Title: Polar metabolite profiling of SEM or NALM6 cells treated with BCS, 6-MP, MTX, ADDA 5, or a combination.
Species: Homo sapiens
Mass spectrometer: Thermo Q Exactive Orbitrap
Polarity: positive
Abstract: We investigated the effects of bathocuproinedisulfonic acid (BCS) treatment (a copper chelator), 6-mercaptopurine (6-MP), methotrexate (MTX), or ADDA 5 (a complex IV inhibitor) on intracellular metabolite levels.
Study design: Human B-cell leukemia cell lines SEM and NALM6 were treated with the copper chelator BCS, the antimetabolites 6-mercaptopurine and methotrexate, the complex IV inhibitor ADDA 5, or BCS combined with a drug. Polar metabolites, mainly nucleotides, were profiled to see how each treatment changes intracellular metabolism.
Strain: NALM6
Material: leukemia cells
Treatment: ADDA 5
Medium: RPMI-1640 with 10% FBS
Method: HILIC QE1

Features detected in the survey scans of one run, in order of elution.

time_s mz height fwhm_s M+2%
173 301.089 1.7e5 61 -
173 212.103 1.5e5 22 -
173 228.232 1.4e5 103 -
173 148.087 1.3e5 21 -
175 498.879 5.9e5 24 -
175 256.092 5.7e5 14 -
175 355.063 4.6e5 14 -
175 134.081 3.1e5 11 -
175 268.129 3.0e5 14 -
175 234.133 2.6e5 29 -
175 155.075 2.5e5 8 -
175 188.055 2.3e5 16 -
175 203.175 2.2e5 18 -
175 237.086 2.0e5 26 -
175 267.097 1.7e5 38 -
175 150.127 1.7e5 54 -
175 209.092 1.5e5 18 -
175 206.066 1.4e5 13 -
175 299.123 1.3e5 21 -
175 142.097 1.3e5 10 -
175 263.096 1.0e5 8 -
177 227.102 5.0e5 32 -
177 310.110 4.9e5 43 -
177 85.076 4.5e5 32 -
177 211.071 4.1e5 16 -
177 472.915 2.8e5 18 -
177 220.071 2.7e5 16 -
177 238.082 2.6e5 16 -
177 180.065 2.1e5 13 -
177 164.082 2.1e5 14 -
177 103.086 1.9e5 46 -
177 190.061 1.8e5 13 -
177 337.101 1.7e5 35 -
177 305.037 1.6e5 11 -
177 108.068 1.5e5 6 -
177 900.857 1.5e5 14 -
177 87.055 1.5e5 46 -
177 912.845 1.4e5 11 -
177 160.096 1.4e5 32 -
177 500.875 1.4e5 19 -
177 268.081 1.2e5 14 -
177 349.048 1.2e5 13 -
177 296.123 1.0e5 8 -
178 474.009 5.1e5 38 -
178 445.108 2.8e5 32 -
178 283.056 2.6e5 18 -
178 484.901 2.0e5 25 -
178 519.259 1.7e5 26 -
178 281.113 1.6e5 18 -
178 197.103 1.2e5 18 -
178 371.108 1.1e5 24 -
178 255.098 1.1e5 13 -
180 79.018 2.3e5 14 -
180 96.044 2.0e5 11 -
180 210.087 1.3e5 8 -
181 101.071 6.4e5 34 -
181 157.035 5.3e5 8 -
181 119.081 1.6e5 11 -
183 80.020 6.1e5 13 -
183 167.092 6.0e5 21 -
183 120.065 5.5e5 25 -
183 910.848 4.0e5 16 -
183 386.162 2.5e5 35 -
183 471.034 2.1e5 13 -
183 194.092 1.7e5 21 -
183 196.108 1.7e5 27 -
183 140.070 1.7e5 11 -
183 354.075 1.6e5 10 -
183 79.002 1.5e5 10 -
183 274.092 1.3e5 14 -
183 492.013 1.2e5 21 -
183 165.048 1.2e5 8 -
183 213.058 1.2e5 14 -
183 124.100 1.1e5 17 -
185 111.066 7.1e5 16 -
185 271.092 6.9e5 26 -
185 112.050 6.8e5 19 -
185 149.082 4.9e5 13 -
185 102.055 4.8e5 14 -
185 120.047 3.7e5 16 -
185 126.093 3.4e5 14 -
185 297.107 3.2e5 32 -
185 178.108 3.0e5 16 -
185 126.066 2.7e5 16 -
185 129.075 1.9e5 8 -
185 161.082 1.6e5 11 -
185 90.055 1.4e5 59 -
185 254.084 1.4e5 94 -
185 110.071 1.3e5 27 -
185 213.098 1.2e5 41 -
188 192.086 5.8e5 13 -
188 487.004 1.4e5 24 -
188 131.085 1.4e5 50 -
189 420.331 7.1e5 64 -
189 373.123 4.1e5 32 -
189 269.112 4.0e5 13 -
189 257.112 3.7e5 21 -
189 445.952 3.6e5 11 -
189 905.893 3.2e5 19 -
189 258.073 3.1e5 35 -
